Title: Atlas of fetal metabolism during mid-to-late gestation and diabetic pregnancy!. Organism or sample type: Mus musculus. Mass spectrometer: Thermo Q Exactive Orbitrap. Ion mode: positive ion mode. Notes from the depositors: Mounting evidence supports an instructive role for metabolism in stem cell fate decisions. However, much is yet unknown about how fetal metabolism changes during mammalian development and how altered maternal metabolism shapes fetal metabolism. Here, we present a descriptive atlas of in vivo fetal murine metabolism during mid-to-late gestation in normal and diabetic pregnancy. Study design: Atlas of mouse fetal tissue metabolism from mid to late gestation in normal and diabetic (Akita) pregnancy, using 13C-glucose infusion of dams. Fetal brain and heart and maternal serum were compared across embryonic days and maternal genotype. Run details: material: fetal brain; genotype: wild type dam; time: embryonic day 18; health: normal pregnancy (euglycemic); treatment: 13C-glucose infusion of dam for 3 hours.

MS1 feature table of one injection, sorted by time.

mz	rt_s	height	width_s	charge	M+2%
139.075	1266	4.2e3	25	-	-
233.966	1270	1.8e4	165	-	-
203.993	1270	9.0e3	155	-	-
218.983	1270	6.3e3	152	-	-
306.927	1270	6.3e3	148	-	-
84.081	1270	4.6e3	27	-	-
212.013	1273	3.0e4	24	-	-
271.089	1273	6.1e3	131	-	-
84.045	1273	5.4e3	166	-	-
201.972	1273	4.6e3	113	-	-
274.942	1277	2.0e4	175	-	-
120.023	1277	1.7e4	207	-	-
219.970	1277	7.1e3	145	-	-
100.039	1280	4.5e3	91	-	-
212.341	1284	6.3e3	52	-	-
177.085	1284	4.7e3	48	-	-
274.958	1287	7.5e3	155	-	-
342.168	1287	5.5e3	193	-	-
187.132	1287	4.9e3	58	-	-
275.955	1287	4.5e3	138	-	-
197.016	1290	8.2e4	165	-	-
212.061	1290	5.9e4	20	-	-
142.005	1290	2.6e4	162	-	-
163.029	1290	2.3e4	214	-	-
300.921	1290	1.3e4	162	-	-
359.920	1290	9.8e3	152	-	-
222.945	1290	8.7e3	155	-	-
102.013	1290	8.1e3	196	-	-
360.900	1290	6.5e3	138	-	-
206.138	1290	4.3e3	38	-	-
538.836	1294	4.8e3	79	-	-
127.075	1294	4.7e3	34	-	-
277.972	1294	4.2e3	31	-	-
277.956	1297	1.0e4	158	-	-
337.938	1297	9.5e3	148	-	-
201.123	1297	5.8e3	214	-	-
260.942	1297	5.2e3	69	-	-
415.914	1297	4.2e3	66	-	-
183.137	1297	4.1e3	17	-	-
165.070	1300	7.1e3	173	-	-
211.848	1300	6.0e3	30	-	-
191.027	1300	4.8e3	68	-	-
214.938	1300	4.4e3	61	-	-
183.097	1300	4.2e3	30	-	-
217.081	1300	4.2e3	72	-	-
225.019	1300	4.0e3	38	-	-
212.069	1304	1.2e4	78	-	-
437.922	1304	6.4e3	127	-	-
188.023	1304	6.0e3	71	-	-
226.096	1304	4.6e3	24	-	-
335.156	1304	4.5e3	93	-	-
384.219	1304	4.3e3	48	-	-
119.039	1308	1.3e5	213	-	-
212.126	1308	6.6e4	31	-	-
217.006	1308	5.4e3	88	-	-
280.262	1308	5.2e3	27	-	-
347.979	1308	5.1e3	37	-	-
198.016	1308	5.1e3	71	-	-
236.111	1308	4.8e3	100	-	-
187.107	1308	4.7e3	83	-	-
195.982	1311	3.8e4	162	-	-
121.018	1311	2.7e4	210	-	-
199.995	1311	2.4e4	155	-	-
178.968	1311	1.6e4	155	-	-
216.047	1311	1.1e4	162	-	-
260.996	1311	9.3e3	162	-	-
262.937	1311	8.8e3	155	-	-
300.200	1311	7.0e3	207	-	-
217.949	1311	6.8e3	148	-	-
419.913	1311	6.7e3	103	-	-
142.051	1311	6.3e3	166	-	-
254.062	1311	5.0e3	138	-	-
445.053	1311	4.4e3	110	-	-
273.958	1314	6.1e4	168	-	-
212.176	1314	3.6e4	55	-	-
247.982	1314	1.7e4	155	-	-
199.979	1314	1.0e4	155	-	-
294.054	1314	6.0e3	138	-	-
358.886	1314	5.0e3	34	-	-
219.988	1318	5.0e3	41	-	-
226.106	1318	4.9e3	34	-	-
304.953	1318	4.5e3	51	-	-
198.000	1321	3.8e4	185	-	-
173.016	1321	2.8e4	162	-	-
165.067	1321	1.6e4	196	-	-
162.045	1321	1.3e4	207	-	-
437.896	1321	7.3e3	145	-	-
281.969	1321	6.2e3	141	-	-
215.156	1321	5.1e3	71	-	-
275.977	1321	4.2e3	41	-	-
338.893	1321	3.9e3	24	-	-
166.143	1321	3.6e3	34	-	-
141.050	1324	5.6e4	203	-	-
212.130	1324	5.1e4	24	-	-
143.030	1324	7.8e3	200	-	-
138.070	1324	5.2e3	155	-	-
100.039	1324	3.9e3	34	-	-
212.062	1328	5.7e4	20	-	-
212.011	1328	2.5e4	41	-	-
95.040	1328	1.3e4	162	-	-
